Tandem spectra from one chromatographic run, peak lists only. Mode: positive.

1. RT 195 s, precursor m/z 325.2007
STRONG (above 33% of base peak)	325.1989
MEDIUM (8-33%)	289.1806 323.1940 305.6945 187.1088 168.0504 143.1100 125.0974 301.0989 305.1693 307.1508 153.0969 247.1004 137.1032 280.1274 177.1141 278.1623 285.2806

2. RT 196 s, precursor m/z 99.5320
STRONG (above 33% of base peak)	87.0049 88.0214

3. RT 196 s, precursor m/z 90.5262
STRONG (above 33% of base peak)	88.0252 87.5069
MEDIUM (8-33%)	79.5193 79.0175 87.0068

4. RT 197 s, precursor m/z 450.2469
STRONG (above 33% of base peak)	450.2432
MEDIUM (8-33%)	177.1137 89.0608 102.0711 267.1554 439.2466 133.0845 448.2092 293.1530 164.0548 85.1015 384.0266 297.1087 155.0991 242.0057 265.1668 344.0937 93.0679

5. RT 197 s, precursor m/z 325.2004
STRONG (above 33% of base peak)	325.1975 301.0757
MEDIUM (8-33%)	323.1806 323.1419 182.0516 297.1225 181.0504 247.1912 185.1572 209.1590 110.1073 183.0798 256.0524 261.1989 141.0934 263.0548 271.0750 211.0830

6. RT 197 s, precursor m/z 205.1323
STRONG (above 33% of base peak)	205.1324
MEDIUM (8-33%)	178.1215
WEAK (below 8%)	171.1024 196.1353 165.0966 202.1045 109.0656 184.0918 171.1268 195.0681 172.0627 176.0576 193.0830 193.1134 119.0856 197.9864 159.1117 163.0622

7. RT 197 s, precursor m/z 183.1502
STRONG (above 33% of base peak)	183.1491 156.1382
MEDIUM (8-33%)	157.1434 141.9606 160.0621 169.0659 99.0278 151.0501
WEAK (below 8%)	142.9657 181.0558 123.0513 95.0476 151.0061 148.0880 165.0480 155.1055 108.0309 172.0601

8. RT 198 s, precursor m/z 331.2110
STRONG (above 33% of base peak)	331.2090
MEDIUM (8-33%)	255.1520 310.0106 288.0910 313.1419 156.1384 309.0337 253.0922 147.0871 193.1360 324.6587 201.9772 211.0762 181.0520 212.0675 307.1194 145.1001 100.1081

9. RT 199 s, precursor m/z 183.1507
STRONG (above 33% of base peak)	183.1508 156.1385
MEDIUM (8-33%)	157.1418 141.9622
WEAK (below 8%)	97.9691 140.0458 85.0648 171.0773 151.0452 155.0733 160.0520 181.0531 138.0276 153.0674 155.1155 167.1409 167.0457 171.0565

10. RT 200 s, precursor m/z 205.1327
STRONG (above 33% of base peak)	205.1307
MEDIUM (8-33%)	178.1219
WEAK (below 8%)	143.0553 182.0159 193.0865 168.0840 181.0559 104.0674 145.9261 187.1314 139.9964 187.1586 97.0612 165.0557 177.0507 165.1299 187.0960 186.9817

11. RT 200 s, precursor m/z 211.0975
STRONG (above 33% of base peak)	149.0607 105.0344
MEDIUM (8-33%)	211.0941 150.0630
WEAK (below 8%)	151.0650 123.0448 180.0893 106.0357 188.0718

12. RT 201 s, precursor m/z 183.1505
STRONG (above 33% of base peak)	156.1392 183.1510
MEDIUM (8-33%)	157.1389 150.0612 165.0928 137.0614 160.9850 127.9832 141.0037 116.9690 167.1127 139.1030 179.9756 157.1797 159.9637 117.9850 181.0881 113.9558

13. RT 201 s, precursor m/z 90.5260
STRONG (above 33% of base peak)	88.0208 85.5207 90.5281

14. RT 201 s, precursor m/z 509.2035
STRONG (above 33% of base peak)	181.0507
MEDIUM (8-33%)	325.0812 297.1651 343.1085 153.0946 182.0540 298.1596 233.0782 507.2517 238.0285 161.0633 270.2599 273.0349 207.0519 425.1046 381.6904 263.0704 283.1235

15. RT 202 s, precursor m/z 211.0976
STRONG (above 33% of base peak)	149.0605 105.0337
MEDIUM (8-33%)	150.0652
WEAK (below 8%)	106.0370 193.1610 89.0596 149.0899 199.0829 121.0636 190.0530 177.0956 149.1394 189.0802 200.0894 170.0844 178.0291 137.0287 160.9875

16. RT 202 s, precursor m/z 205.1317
STRONG (above 33% of base peak)	205.1318
MEDIUM (8-33%)	105.0727 178.1228 189.1295 184.0729 180.9916 184.0972 193.0996 148.0614
WEAK (below 8%)	147.0123 99.0437 124.9528 197.1388 164.0243 95.0870

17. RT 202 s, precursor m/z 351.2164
STRONG (above 33% of base peak)	351.2158
MEDIUM (8-33%)	184.0765 341.1035 333.2050 349.1863
WEAK (below 8%)	349.0585 159.0640 258.0819 240.1011 318.0621 326.7815 168.1175 177.0525 233.0878 234.0870 179.1222 193.0774 207.1333

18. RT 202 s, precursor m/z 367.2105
STRONG (above 33% of base peak)	367.2089 251.1259
MEDIUM (8-33%)	365.1889 195.1015 349.1985 309.1611 265.1430 207.1377 121.8422 130.0629 324.1963
WEAK (below 8%)	277.0913 263.1679 293.1262 350.7002 183.1102 205.1337 204.0842

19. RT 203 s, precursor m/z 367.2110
STRONG (above 33% of base peak)	367.2090 251.1283
MEDIUM (8-33%)	291.1595 365.1903 293.1359 309.1668 365.1508 275.1343 249.1507 163.0393 251.1631 183.0994 207.0603 113.0948 211.0283 303.1665 95.0501 223.0988

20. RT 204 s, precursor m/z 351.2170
STRONG (above 33% of base peak)	349.2007 349.1672 333.2058 335.2031 201.0646 247.0691 273.1300 317.1611 320.1275 336.1110 327.1052 230.0757 334.0926 181.0825 211.1497 308.1316 178.0901 192.8645

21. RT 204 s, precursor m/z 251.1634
STRONG (above 33% of base peak)	251.1618 221.1086 229.1138 137.0007 221.1500 224.0857 228.0907 228.0606 123.0416 165.0914 209.1187 107.0897 192.0914 233.1348 151.0647 198.1208 95.0482
MEDIUM (8-33%)	189.0582

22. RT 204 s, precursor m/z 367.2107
STRONG (above 33% of base peak)	367.2075 365.1929
MEDIUM (8-33%)	251.1241 349.2007 265.1399 165.0889 307.1830
WEAK (below 8%)	293.1436 284.1659 307.1195 95.0870 246.1567 306.1855 123.0844 208.1329 269.1812 291.1646 235.1246

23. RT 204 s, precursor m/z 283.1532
STRONG (above 33% of base peak)	283.1522
MEDIUM (8-33%)	223.1278 223.1822 198.0929 212.0879 162.0828 265.1378 209.1131 101.0583 240.0099 134.0676 151.0722 158.0842 191.1713 211.1701 99.0477 249.0849 179.1063

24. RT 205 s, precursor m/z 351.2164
STRONG (above 33% of base peak)	351.2133
MEDIUM (8-33%)	349.1665 333.2038 349.2019
WEAK (below 8%)	283.1067 109.0594 129.0684 241.0408 119.0379 155.1006 287.1157 313.2464 232.1090 204.1184 334.1911 218.0976 324.0244 235.0821

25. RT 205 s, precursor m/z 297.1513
STRONG (above 33% of base peak)	223.0747 277.1568 268.1373 107.0444 251.1244 168.1434 284.1122 209.0958 257.2517 89.0571 234.2698 141.1053 225.1137 239.2305 252.1062 161.1264 201.1607 91.0534

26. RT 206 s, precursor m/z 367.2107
STRONG (above 33% of base peak)	367.2105
MEDIUM (8-33%)	251.1253 365.1933 365.1370 309.1777 347.1739 239.0796 261.0670 175.1060 359.6680 275.1368 296.1424 349.1398 332.0878 93.0736
WEAK (below 8%)	171.0851 228.0847 334.2164

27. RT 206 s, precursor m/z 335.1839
STRONG (above 33% of base peak)	335.1844
MEDIUM (8-33%)	178.0769 249.1382 122.0378 138.0674 229.0897 178.1274 163.1156 163.1715 127.0392 99.0793 168.0710 315.0876 133.0716 282.1697 227.1689 183.0779 257.9827

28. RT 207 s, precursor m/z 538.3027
STRONG (above 33% of base peak)	199.1193 133.0836 221.1375 155.1007 177.1150 265.1678 283.0630 308.1116 89.0625 142.0857
MEDIUM (8-33%)	131.0685 193.0794 391.1733 211.1051 238.0621 327.2025 149.0535 395.0443

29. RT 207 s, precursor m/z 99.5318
STRONG (above 33% of base peak)	88.0271 97.0298 91.0267 79.0197 87.0031

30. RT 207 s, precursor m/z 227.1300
STRONG (above 33% of base peak)	209.1559 125.0930 184.9894 191.1052 143.9588 107.0897 151.0452 208.0696 216.0950 186.9571 111.0826 164.1212 127.0757 137.0683 99.9708 126.0274 163.1487 179.1435

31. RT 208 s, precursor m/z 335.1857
STRONG (above 33% of base peak)	335.1837 137.0604 333.1651 167.0687
MEDIUM (8-33%)	288.0910 315.7910 183.1803 252.0872 160.0822 125.0996 235.0837 289.1290 153.0699 163.1054 185.0598 139.0771 230.0487 277.1270

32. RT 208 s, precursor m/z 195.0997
STRONG (above 33% of base peak)	195.0970 161.0607 137.9622 151.1105 154.9668 164.0319 128.0169 164.0627 185.0869 172.0758 166.0543 113.9409 171.0539 178.0796 111.0784 101.0302 135.0497 149.0997

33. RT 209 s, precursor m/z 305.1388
STRONG (above 33% of base peak)	305.1373 137.0555
MEDIUM (8-33%)	136.0660 183.1103 260.1472 261.1057 247.0506 253.0266 269.1910 297.1364 303.1564 288.0303 233.1198 274.1079 135.0973 160.0823 223.0871 263.0776

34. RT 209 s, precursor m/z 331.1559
STRONG (above 33% of base peak)	137.0609 167.0705 189.0933 313.1391 287.1245 177.0983
MEDIUM (8-33%)	157.0599 260.1804 183.0753 223.0692 301.1430 329.1120 107.0898 163.0801 271.0963 281.1062 166.0806 243.1093

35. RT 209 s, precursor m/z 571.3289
STRONG (above 33% of base peak)	133.0876 177.1195 569.3144 254.1430 453.2406 331.1661 166.0893 188.1005
MEDIUM (8-33%)	162.1487 89.0610 567.3052 567.7983 117.0904 179.0690 183.0484 210.0812 569.3661 151.0380

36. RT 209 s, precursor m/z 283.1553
STRONG (above 33% of base peak)	283.1548 281.1345
MEDIUM (8-33%)	183.1001 261.0929 139.1147 281.1792 161.0532 216.0889 202.0735 249.1603 238.0837 81.0691 215.0574 219.1511 227.1330 193.1273 265.1549 247.1350

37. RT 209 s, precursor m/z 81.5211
STRONG (above 33% of base peak)	79.0144

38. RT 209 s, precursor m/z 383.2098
STRONG (above 33% of base peak)	381.1869 381.2197 305.0235 133.0854 259.0997 123.0403 187.1150 227.1240 223.1614 194.1215 211.1412 252.1220 311.1506 189.0967 333.1587 97.0965 183.0995 184.0676

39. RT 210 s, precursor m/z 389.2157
STRONG (above 33% of base peak)	389.2140
MEDIUM (8-33%)	133.0872 177.0571
WEAK (below 8%)	358.1270 337.1699 155.0953 164.0599 333.1838 209.1331 241.1890 149.0948 225.0804 347.1275 183.1021 294.1146 89.0608 195.1125 191.0804

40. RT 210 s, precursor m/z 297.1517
STRONG (above 33% of base peak)	279.1404 211.0746 225.0931 295.1506 279.1705 134.0721 168.0555 225.0471 137.0986 109.0697 245.1552 275.1174 209.1187 201.0843 255.1360 193.1216 159.0690 239.2314

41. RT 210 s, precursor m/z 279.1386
STRONG (above 33% of base peak)	279.1387 133.0600 277.1131 107.0485 234.0717 225.0883 235.1416 96.0793 268.1046 143.0528 210.1041 155.1278 132.0564 209.0878 234.1021 251.1337 255.0216 138.1024

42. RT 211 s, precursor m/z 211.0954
STRONG (above 33% of base peak)	153.0952 208.0925 142.0785 169.9805 183.0859 125.0951 149.0598 193.1603 83.0195 97.1003 175.0753 77.0366 150.0611 136.0867 110.0676 190.0721 99.9847 150.0976

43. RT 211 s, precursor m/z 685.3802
STRONG (above 33% of base peak)	685.3809 133.0836
MEDIUM (8-33%)	674.3939 682.8765 89.0632 258.1649 467.2656 683.3575 368.2447 682.3607 453.2469 213.1150 348.1257 674.8926 252.9916 364.0595 388.1129 324.1961

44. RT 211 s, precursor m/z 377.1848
STRONG (above 33% of base peak)	213.1108 337.1407 125.0929 359.1725 99.0595 249.9901 348.0960 375.0432 121.1030 111.0826 157.0857 111.0427 151.0378 207.0631 179.9675 357.1859 185.0820 209.1561

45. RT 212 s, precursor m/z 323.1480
STRONG (above 33% of base peak)	323.1467
MEDIUM (8-33%)	181.0534 276.0916 225.0979 99.0397 306.2117 114.0960 241.0685 244.1405 307.1438 287.1729 304.0856
WEAK (below 8%)	87.0495 239.0857 169.0503 227.1419 137.0893 199.0688

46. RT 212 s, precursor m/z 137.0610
STRONG (above 33% of base peak)	137.0608
MEDIUM (8-33%)	136.1105 137.1111 137.0916

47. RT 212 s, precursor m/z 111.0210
STRONG (above 33% of base peak)	97.0317 102.0369 99.0100 101.0105 97.0101 79.0179 92.9489 109.0199 100.0106 88.0214 106.0317 91.0058 107.0114
MEDIUM (8-33%)	105.0503 103.0607 108.9388

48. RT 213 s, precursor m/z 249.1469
STRONG (above 33% of base peak)	249.1444
MEDIUM (8-33%)	192.0583 230.1211 148.0565 160.0520 154.0836 203.0620 128.0034 187.0796 209.1130 229.1018 231.0096 109.1030 225.0830 231.1034 231.1366 117.0658 113.0631

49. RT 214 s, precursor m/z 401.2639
STRONG (above 33% of base peak)	401.2621 214.1451 213.1576 399.1759 399.2242 195.1487 196.1310 283.1502 357.1023 340.0706 184.0810 159.0791 124.0889 149.0948 151.0330 165.0735 391.1891 399.1125

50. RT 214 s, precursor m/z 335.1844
STRONG (above 33% of base peak)	335.1829
MEDIUM (8-33%)	167.0695 316.1024 198.0676 280.0976 250.1130 109.0594 173.1216 97.0945 137.0611 285.0728 147.1160 179.0982 101.8561 165.0505 171.1424 245.0120 155.0659

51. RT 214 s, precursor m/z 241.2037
STRONG (above 33% of base peak)	241.2025
MEDIUM (8-33%)	123.1169 200.1373 223.1389 178.0610
WEAK (below 8%)	221.1087 164.0804 190.1051 196.0366 140.1424 145.1025 111.0470 210.0754 220.1066 189.0228 214.1448 97.1023 231.0882

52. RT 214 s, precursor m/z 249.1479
STRONG (above 33% of base peak)	249.1445
MEDIUM (8-33%)	233.1501 111.0952 200.0951 195.0515 199.0998 97.9888 125.0374 185.1817 193.1134 118.0001 230.1001 192.0777 209.0584 156.1309 237.1174 192.0033 185.1194

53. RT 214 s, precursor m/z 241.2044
STRONG (above 33% of base peak)	241.2027
MEDIUM (8-33%)	123.1188
WEAK (below 8%)	186.0792 191.1273 211.1325 207.0919 149.0584 225.1428 225.1697 84.0820 155.1081 223.0662 177.0533 160.0722 124.1188 150.1075 149.0924 125.0930

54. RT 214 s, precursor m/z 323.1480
STRONG (above 33% of base peak)	323.1502 107.0897 321.1769 307.1509 261.1186 123.0756 306.1994 217.0877
MEDIUM (8-33%)	121.1031 123.0469 251.1852 265.1378 141.9909 189.0310 191.1108 304.1413 149.1011 155.1229

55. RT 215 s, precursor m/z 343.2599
STRONG (above 33% of base peak)	156.1391 343.2586 181.0495
MEDIUM (8-33%)	325.2077 238.1298 309.1122 163.0547 325.2449 154.0960 210.0668 250.1980 281.1345 326.1056 109.0646 124.0845 309.1667 325.1000 265.0892

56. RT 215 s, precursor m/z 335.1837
STRONG (above 33% of base peak)	335.1817
MEDIUM (8-33%)	89.0627 319.2005 232.1181 293.1531 194.0438 280.1110 184.0811 275.1468 207.0518 299.1604 231.1760 324.0960 263.1195 147.0775 320.0921 157.1198 202.0791

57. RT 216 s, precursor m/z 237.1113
STRONG (above 33% of base peak)	237.1092
MEDIUM (8-33%)	206.0879 231.0792 186.0901 147.9404 161.1062 171.1112 227.1090
WEAK (below 8%)	163.1131 225.0549 115.0376 133.1037 164.7975 83.0849 160.0836 209.1073 182.9057 226.0246

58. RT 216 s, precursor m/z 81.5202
STRONG (above 33% of base peak)	79.1719 79.0155

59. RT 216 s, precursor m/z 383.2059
STRONG (above 33% of base peak)	381.2243 383.2007 381.1929 123.0447 191.1190 291.2122 365.2188 173.1007
MEDIUM (8-33%)	237.9363 95.0851 262.2155 277.1411 165.0608 220.9489 83.0577 365.1542 199.1756 108.0558

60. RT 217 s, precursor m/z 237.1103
STRONG (above 33% of base peak)	237.1119 195.1004
MEDIUM (8-33%)	146.0583 163.0737 229.0838 167.0318 141.0581 209.0757 213.1181 196.1035 177.0242 227.0731 161.0608 111.1162 133.1038 95.0812 195.1488 228.2322

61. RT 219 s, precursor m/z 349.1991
STRONG (above 33% of base peak)	349.1956 347.1399 145.0650 125.1153 139.0960 187.1097 347.2592 101.0583 280.1477 191.1054 211.1342 143.0697 205.1405 229.0387 107.0466 147.1186 255.1776 167.0709

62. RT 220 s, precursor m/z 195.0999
STRONG (above 33% of base peak)	195.1021 126.0341 184.1189 109.0657 176.0696 171.9558 172.0289 144.0664 177.0984
MEDIUM (8-33%)	139.0725 155.1081 135.0811 165.0685

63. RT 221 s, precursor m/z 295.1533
STRONG (above 33% of base peak)	295.1542 249.1123
MEDIUM (8-33%)	259.0965 187.1477 293.1682 211.0718 147.9719 149.0585 139.1101 83.0903 91.0534 264.1310 199.0942 235.0761 235.0995 183.0645 256.1322 163.0598

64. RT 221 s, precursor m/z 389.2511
STRONG (above 33% of base peak)	389.2504
MEDIUM (8-33%)	352.1367 187.0960 370.2068 371.1480 97.0671 139.0514 117.0551 235.0961 297.1432 366.2732 203.1245 233.0773 218.0800 363.2135 145.0475 169.1022 207.0576

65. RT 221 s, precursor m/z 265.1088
STRONG (above 33% of base peak)	205.0836 190.0619 235.0943 173.0589
MEDIUM (8-33%)	225.1278 150.0831 145.0810 193.1023 247.0909 174.0625 220.1420 164.7950 207.1004 206.0853 217.0826 171.1138 179.0370 105.9846

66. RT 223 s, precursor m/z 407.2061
STRONG (above 33% of base peak)	407.2054 251.1280
MEDIUM (8-33%)	293.1426 167.0703 233.1150 405.1821 138.0627 400.2111 263.1193 197.0605 137.0570 173.0770 313.0559 287.1560 175.1464 184.0782 201.0081 374.2112

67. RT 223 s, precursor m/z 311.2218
STRONG (above 33% of base peak)	293.2097 165.1297 311.2260 211.1732 237.0870 99.0397 295.1251 238.0647 162.1029 266.0880 135.0764 253.1847 228.0967 236.1223 219.0007 247.0723 109.0967 248.0837

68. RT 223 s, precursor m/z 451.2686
STRONG (above 33% of base peak)	451.2650 449.2186 449.2426
MEDIUM (8-33%)	413.2183 111.0742 299.1464 245.1428 210.1185 301.0771 277.1442 278.1125 295.1463 295.2625 446.5032 402.1165 163.1181 211.0774 401.2310

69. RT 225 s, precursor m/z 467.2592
STRONG (above 33% of base peak)	465.2516 467.2627 465.2913
MEDIUM (8-33%)	233.0709 223.1315 166.0978 173.0927 275.1598 299.1738 265.1481 115.0404 392.2090 207.0917 280.0141 452.1688 307.1506 411.2267 447.2627

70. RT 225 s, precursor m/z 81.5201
STRONG (above 33% of base peak)	79.0178 79.5193

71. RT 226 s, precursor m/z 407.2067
STRONG (above 33% of base peak)	251.1226 407.2038 181.0824 405.1869 163.0748 164.0406 137.0985 175.0647 394.7394 340.1070 151.0891 203.0901 197.1163 294.1111 356.0836 368.1032 373.2430 165.0887

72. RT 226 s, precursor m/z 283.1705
STRONG (above 33% of base peak)	107.0508 189.1305 283.1686 108.0557
MEDIUM (8-33%)	105.0747 261.0829 259.0641 253.1498 133.0657 192.0885 107.0834 265.1732 114.0938 253.0643 242.0830 190.1241 242.1697 273.1496

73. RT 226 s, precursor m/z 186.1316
STRONG (above 33% of base peak)	163.1162 145.1056 143.8943 127.0923 128.9688 99.0634 161.9635 164.1185 146.0990 93.0716 128.0958 89.9853 186.1301 127.9740 112.0790 105.0400 181.1173 181.9727

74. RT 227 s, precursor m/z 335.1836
STRONG (above 33% of base peak)	335.1806
MEDIUM (8-33%)	288.1315 306.1436 140.0670 202.0988 317.1292 131.0703 139.0442 177.1274 296.1147 167.1104 317.2123 194.1075 179.1088 179.8314 225.1218 333.1685 333.1258

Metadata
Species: Homo sapiens
Acquired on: maXis
Material: phone surface swab
Time: 4 months after first collection (Time2)
Extract: ethanol-water (1:1)
Method: maXis Impact, ESI positive
Project: Trace detection 10 volunteers 4 months later Time2
Repository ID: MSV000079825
